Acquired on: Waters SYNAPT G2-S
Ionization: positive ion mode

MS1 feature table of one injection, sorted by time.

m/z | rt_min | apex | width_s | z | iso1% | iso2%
182.185 | 12.58 | 6.8e2 | 13 | - | - | -
118.336 | 12.58 | 6.7e2 | 7 | - | - | -
180.432 | 12.58 | 6.5e2 | 9 | - | - | -
182.579 | 12.58 | 6.5e2 | 17 | - | - | -
117.854 | 12.58 | 6.3e2 | 9 | - | - | -
114.146 | 12.58 | 6.2e2 | 18 | - | - | -
115.526 | 12.58 | 5.9e2 | 8 | - | - | -
116.345 | 12.58 | 5.6e2 | 19 | - | - | -
182.511 | 12.58 | 4.8e2 | 16 | - | - | -
182.752 | 12.60 | 1.3e3 | 12 | - | - | -
115.792 | 12.60 | 1.2e3 | 12 | - | - | -
114.127 | 12.60 | 9.2e2 | 9 | - | - | -
182.673 | 12.60 | 9.1e2 | 12 | - | - | -
182.605 | 12.60 | 8.8e2 | 13 | - | - | -
114.171 | 12.60 | 8.4e2 | 15 | - | - | -
114.151 | 12.60 | 7.8e2 | 31 | - | - | -
180.407 | 12.60 | 6.3e2 | 9 | - | - | -
182.746 | 12.62 | 1.3e3 | 15 | - | - | -
115.735 | 12.62 | 1.1e3 | 10 | - | - | -
182.689 | 12.62 | 1.1e3 | 6 | - | - | -
182.855 | 12.62 | 1.0e3 | 9 | - | - | -
114.057 | 12.62 | 7.7e2 | 14 | - | - | -
182.142 | 12.62 | 7.4e2 | 9 | - | - | -
115.397 | 12.62 | 6.4e2 | 16 | - | - | -
182.635 | 12.63 | 9.6e2 | 11 | - | - | -
115.884 | 12.63 | 9.6e2 | 8 | - | - | -
115.851 | 12.63 | 9.3e2 | 17 | - | - | -
115.651 | 12.63 | 8.9e2 | 22 | - | - | -
114.202 | 12.63 | 8.0e2 | 11 | - | - | -
114.036 | 12.63 | 6.8e2 | 8 | - | - | -
182.532 | 12.63 | 6.3e2 | 13 | - | - | -
182.516 | 12.63 | 6.2e2 | 11 | - | - | -
115.600 | 12.63 | 6.1e2 | 15 | - | - | -
116.644 | 12.63 | 5.3e2 | 14 | - | - | -
115.723 | 12.66 | 1.1e3 | 9 | - | - | -
114.123 | 12.66 | 1.1e3 | 5 | - | - | -
114.239 | 12.66 | 1.1e3 | 12 | - | - | -
115.642 | 12.66 | 1.0e3 | 24 | - | - | -
114.021 | 12.66 | 9.8e2 | 11 | - | - | -
182.555 | 12.66 | 9.4e2 | 12 | - | - | -
